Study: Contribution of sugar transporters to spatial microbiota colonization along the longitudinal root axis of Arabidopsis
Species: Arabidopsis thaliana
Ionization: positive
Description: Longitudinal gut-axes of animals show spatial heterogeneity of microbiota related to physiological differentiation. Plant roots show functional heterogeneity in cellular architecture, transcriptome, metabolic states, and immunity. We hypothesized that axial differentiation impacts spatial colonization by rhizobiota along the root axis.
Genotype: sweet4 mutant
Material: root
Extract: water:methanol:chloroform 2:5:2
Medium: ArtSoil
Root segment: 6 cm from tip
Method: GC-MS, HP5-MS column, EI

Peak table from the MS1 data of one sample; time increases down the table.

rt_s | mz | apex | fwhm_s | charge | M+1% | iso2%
1411 | 143.0 | 3.6e3 | 3 | - | - | -
1411 | 157.0 | 3.1e3 | 3 | - | - | -
1411 | 123.1 | 3.1e3 | 3 | - | - | -
1411 | 211.0 | 3.0e3 | 2 | - | - | -
1411 | 158.0 | 2.8e3 | 3 | - | - | -
1411 | 354.3 | 2.6e3 | 2 | - | - | -
1411 | 146.1 | 2.5e3 | 1 | - | - | -
1411 | 155.0 | 2.5e3 | 3 | - | - | -
1411 | 239.1 | 2.3e3 | 6 | - | - | -
1411 | 137.0 | 2.2e3 | 4 | - | - | -
1411 | 344.1 | 1.9e3 | 3 | - | - | -
1411 | 228.1 | 1.9e3 | 2 | - | - | -
1411 | 175.0 | 1.9e3 | 3 | - | - | -
1411 | 229.1 | 1.7e3 | 3 | - | - | -
1411 | 94.0 | 1.6e3 | 2 | - | - | -
1411 | 241.1 | 1.5e3 | 3 | - | - | -
1411 | 225.1 | 1.5e3 | 2 | - | - | -
1411 | 119.0 | 8.3e3 | 3 | - | - | -
1411 | 97.0 | 7.0e3 | 3 | - | - | -
1411 | 109.1 | 5.0e3 | 2 | - | - | -
1411 | 161.0 | 4.6e3 | 2 | - | - | -
1411 | 213.1 | 4.2e3 | 2 | - | - | -
1411 | 379.3 | 4.0e3 | 2 | 1 | 34 | 11
1411 | 171.0 | 2.2e3 | 2 | - | - | -
1411 | 243.1 | 2.0e3 | 3 | - | - | -
1411 | 187.0 | 2.0e3 | 2 | - | - | -
1411 | 110.0 | 1.7e3 | 4 | - | - | -
1411 | 295.1 | 1.6e3 | 3 | - | - | -
1411 | 144.0 | 1.6e3 | 2 | - | - | -
1411 | 469.4 | 1.6e3 | 2 | - | - | -
1411 | 92.0 | 1.5e3 | 3 | - | - | -
1411 | 214.1 | 1.4e3 | 2 | - | - | -
1411 | 145.1 | 7.0e3 | 2 | - | - | -
1411 | 160.1 | 2.0e3 | 2 | - | - | -
1411 | 227.1 | 1.9e3 | 2 | - | - | -
1411 | 118.0 | 1.7e3 | 3 | - | - | -
1411 | 196.0 | 1.5e3 | 4 | - | - | -
1411 | 108.1 | 1.4e3 | 3 | - | - | -
1411 | 183.0 | 1.4e3 | 3 | - | - | -
1420 | 233.0 | 1.7e3 | 3 | - | - | -
1420 | 232.1 | 5.3e3 | 2 | - | - | -
1420 | 320.1 | 2.4e3 | 2 | - | - | -
1420 | 334.1 | 1.5e3 | 2 | - | - | -
1420 | 129.0 | 6.2e3 | 3 | - | - | -
1420 | 169.0 | 4.7e3 | 2 | - | - | -
1420 | 271.1 | 4.4e3 | 2 | 1 | 24 | -
1420 | 243.1 | 3.7e3 | 2 | - | - | -
1420 | 305.1 | 2.3e3 | 3 | - | - | -
1420 | 231.0 | 1.7e3 | 2 | - | - | -
1420 | 203.0 | 1.7e3 | 3 | - | - | -
1420 | 319.1 | 1.7e3 | 3 | - | - | -
1420 | 245.1 | 1.7e3 | 2 | - | - | -
1420 | 321.1 | 9.2e3 | 2 | 1 | 30 | 13
1420 | 361.2 | 9.2e3 | 2 | 1 | 36 | 20
1420 | 218.1 | 6.7e3 | 2 | - | - | -
1420 | 205.0 | 3.5e3 | 4 | - | - | -
1420 | 219.1 | 2.7e3 | 4 | - | - | -
1420 | 262.0 | 1.9e3 | 2 | - | - | -
1420 | 244.0 | 1.4e3 | 2 | - | - | -
1420 | 450.2 | 8.8e3 | 2 | 1 | 48 | 26
1420 | 346.1 | 2.4e3 | 110 | - | - | -
1420 | 306.1 | 1.6e3 | 2 | - | - | -
1421 | 401.0 | 2.5e3 | 3 | - | - | -
1421 | 370.1 | 2.1e3 | 3 | - | - | -
1421 | 339.0 | 1.4e3 | 3 | - | - | -
1422 | 430.1 | 7.8e3 | 3 | - | - | -
1422 | 295.1 | 9.2e3 | 2 | 1 | 34 | 25
1422 | 431.1 | 5.1e3 | 3 | 1 | 33 | 14
1422 | 284.0 | 1.8e3 | 5 | - | - | -
1422 | 145.0 | 1.8e3 | 4 | - | - | -
1422 | 279.0 | 1.7e3 | 3 | - | - | -
1422 | 341.0 | 9.0e3 | 4 | 1 | 38 | -
1422 | 369.1 | 4.7e3 | 2 | - | - | -
1422 | 415.0 | 3.0e3 | 3 | - | - | -
1422 | 505.1 | 1.9e3 | 3 | 1 | 46 | -
1422 | 415.9 | 1.5e3 | 3 | - | - | -
1422 | 371.1 | 1.5e3 | 2 | 1 | 36 | 24
1422 | 417.0 | 1.3e3 | 2 | 1 | 42 | -
1422 | 503.2 | 5.5e3 | 3 | 1 | 52 | -
1423 | 403.0 | 1.6e3 | 6 | - | - | -
1434 | 100.0 | 1.4e3 | 3 | - | - | -
1435 | 110.1 | 5.2e3 | 2 | - | - | -
1435 | 72.0 | 3.0e3 | 3 | - | - | -
1435 | 198.1 | 1.9e3 | 3 | - | - | -
1435 | 230.1 | 1.9e3 | 2 | - | - | -
1435 | 344.1 | 1.7e3 | 3 | - | - | -
1435 | 297.1 | 1.5e3 | 3 | - | - | -
1435 | 117.0 | 1.2e4 | 3 | - | - | -
1435 | 132.1 | 9.4e3 | 2 | - | - | -
1435 | 162.1 | 8.2e3 | 2 | - | - | -
1435 | 158.1 | 8.0e3 | 2 | - | - | -
1435 | 94.1 | 5.4e3 | 2 | - | - | -
1435 | 101.0 | 3.7e3 | 3 | - | - | -
1435 | 183.1 | 3.4e3 | 2 | - | - | -
1435 | 186.1 | 3.0e3 | 2 | - | - | -
1435 | 211.0 | 2.9e3 | 3 | - | - | -
1435 | 104.0 | 2.8e3 | 2 | - | - | -
1435 | 328.1 | 2.8e3 | 4 | - | - | -
1435 | 153.1 | 2.5e3 | 2 | - | - | -
1435 | 250.1 | 2.2e3 | 2 | - | - | -
1435 | 339.2 | 1.8e3 | 2 | - | - | -
1435 | 222.1 | 1.7e3 | 3 | - | - | -
1435 | 184.0 | 1.6e3 | 3 | - | - | -
1435 | 271.1 | 1.5e3 | 3 | - | - | -
1435 | 175.1 | 1.2e4 | 2 | - | - | -
1435 | 157.1 | 1.1e4 | 2 | - | - | -
1435 | 134.1 | 1.0e4 | 2 | - | - | -
1435 | 137.1 | 1.0e4 | 2 | 1 | 19 | -
1435 | 355.3 | 9.8e3 | 2 | - | - | -
1435 | 201.1 | 9.2e3 | 2 | - | - | -
1435 | 199.1 | 8.9e3 | 2 | - | - | -
1435 | 303.3 | 8.8e3 | 2 | - | - | -
1435 | 125.1 | 8.3e3 | 2 | - | - | -
1435 | 144.1 | 7.4e3 | 2 | - | - | -
1435 | 185.1 | 7.3e3 | 2 | - | - | -
1435 | 99.1 | 7.2e3 | 2 | - | - | -
1435 | 136.1 | 7.1e3 | 2 | - | - | -
1435 | 245.2 | 6.9e3 | 2 | 1 | 28 | -
1435 | 115.0 | 6.3e3 | 3 | - | - | -
1435 | 169.1 | 5.9e3 | 3 | - | - | -
1435 | 179.1 | 5.6e3 | 3 | - | - | -
1435 | 287.2 | 5.4e3 | 2 | - | - | -
1435 | 227.1 | 5.3e3 | 2 | - | - | -
1435 | 205.1 | 5.2e3 | 2 | - | - | -
1435 | 118.1 | 5.1e3 | 2 | - | - | -
1435 | 231.2 | 4.8e3 | 3 | - | - | -
1435 | 195.0 | 4.6e3 | 3 | - | - | -
1435 | 92.0 | 4.3e3 | 3 | - | - | -
1435 | 288.3 | 4.3e3 | 2 | - | - | -
1435 | 172.1 | 4.2e3 | 2 | - | - | -
1435 | 116.0 | 3.9e3 | 2 | - | - | -
1435 | 216.1 | 3.9e3 | 2 | - | - | -
1435 | 196.1 | 3.9e3 | 3 | - | - | -
1435 | 89.0 | 3.3e3 | 2 | - | - | -
1435 | 188.1 | 3.0e3 | 2 | - | - | -
1435 | 182.1 | 2.9e3 | 2 | - | - | -
1435 | 239.1 | 2.8e3 | 3 | - | - | -
1435 | 301.2 | 2.6e3 | 2 | - | - | -
1435 | 289.2 | 2.6e3 | 2 | - | - | -
1435 | 194.0 | 2.5e3 | 3 | - | - | -
1435 | 68.0 | 2.4e3 | 2 | - | - | -
1435 | 248.2 | 2.4e3 | 2 | - | - | -
1435 | 170.0 | 2.2e3 | 2 | - | - | -
1435 | 242.1 | 1.9e3 | 2 | - | - | -
1435 | 232.1 | 1.8e3 | 3 | - | - | -
1435 | 291.1 | 1.6e3 | 2 | - | - | -
1435 | 152.0 | 1.6e3 | 3 | - | - | -
1435 | 65.0 | 1.4e3 | 3 | - | - | -
1435 | 215.2 | 1.2e4 | 2 | - | - | -
1435 | 189.1 | 1.1e4 | 2 | 1 | 24 | -
1435 | 329.2 | 1.0e4 | 2 | 1 | 29 | -
1435 | 108.1 | 8.9e3 | 2 | - | - | -
1435 | 106.1 | 8.5e3 | 2 | - | - | -
1435 | 171.1 | 8.3e3 | 2 | - | - | -
1435 | 247.2 | 8.0e3 | 2 | - | - | -
1435 | 261.2 | 7.8e3 | 2 | 1 | 24 | 12
1435 | 187.1 | 7.7e3 | 2 | - | - | -
1435 | 259.2 | 7.7e3 | 2 | 1 | 28 | -
1435 | 354.3 | 7.2e3 | 2 | - | - | -
1435 | 229.2 | 6.7e3 | 2 | - | - | -
1435 | 174.1 | 6.7e3 | 2 | - | - | -
1435 | 214.1 | 6.7e3 | 2 | - | - | -
1435 | 197.1 | 5.8e3 | 2 | - | - | -
1435 | 221.1 | 5.6e3 | 3 | - | - | -
1435 | 241.2 | 5.3e3 | 2 | - | - | -
1435 | 273.2 | 5.2e3 | 2 | - | - | -
1435 | 302.3 | 5.0e3 | 2 | - | - | -
1435 | 228.2 | 5.0e3 | 2 | - | - | -
1435 | 139.1 | 4.9e3 | 2 | - | - | -
1435 | 233.2 | 4.8e3 | 2 | - | - | -
1435 | 200.1 | 4.8e3 | 2 | - | - | -
1435 | 156.0 | 4.6e3 | 3 | - | - | -
1435 | 234.2 | 4.6e3 | 2 | - | - | -
1435 | 368.3 | 4.6e3 | 2 | 1 | 41 | -
1435 | 235.2 | 4.4e3 | 2 | 1 | 28 | 19
1435 | 181.1 | 4.3e3 | 3 | - | - | -
1435 | 204.1 | 4.1e3 | 3 | - | - | -
1435 | 395.4 | 3.9e3 | 2 | - | - | -
1435 | 128.1 | 3.7e3 | 2 | - | - | -
1435 | 141.1 | 3.6e3 | 2 | - | - | -
1435 | 142.0 | 3.2e3 | 2 | - | - | -
1435 | 304.2 | 3.1e3 | 2 | - | - | -
1435 | 80.0 | 3.0e3 | 3 | - | - | -
1435 | 84.1 | 2.7e3 | 3 | - | - | -
1435 | 345.2 | 2.7e3 | 2 | - | - | -
1435 | 202.1 | 2.4e3 | 2 | - | - | -
1435 | 168.0 | 2.4e3 | 2 | - | - | -
1435 | 61.0 | 2.3e3 | 3 | - | - | -
1435 | 154.0 | 2.3e3 | 3 | - | - | -
1435 | 243.1 | 2.2e3 | 2 | - | - | -
1435 | 167.0 | 2.1e3 | 3 | - | - | -
1435 | 284.1 | 2.1e3 | 3 | - | - | -
1435 | 485.4 | 2.0e3 | 2 | - | - | -
1435 | 370.3 | 1.9e3 | 1 | 1 | 41 | -
1435 | 285.1 | 1.9e3 | 2 | - | - | -
1435 | 180.0 | 1.8e3 | 2 | - | - | -
1435 | 212.1 | 1.7e3 | 2 | - | - | -
1435 | 313.1 | 1.7e3 | 4 | - | - | -
1435 | 296.1 | 1.5e3 | 2 | - | - | -
1435 | 290.2 | 1.4e3 | 2 | - | - | -
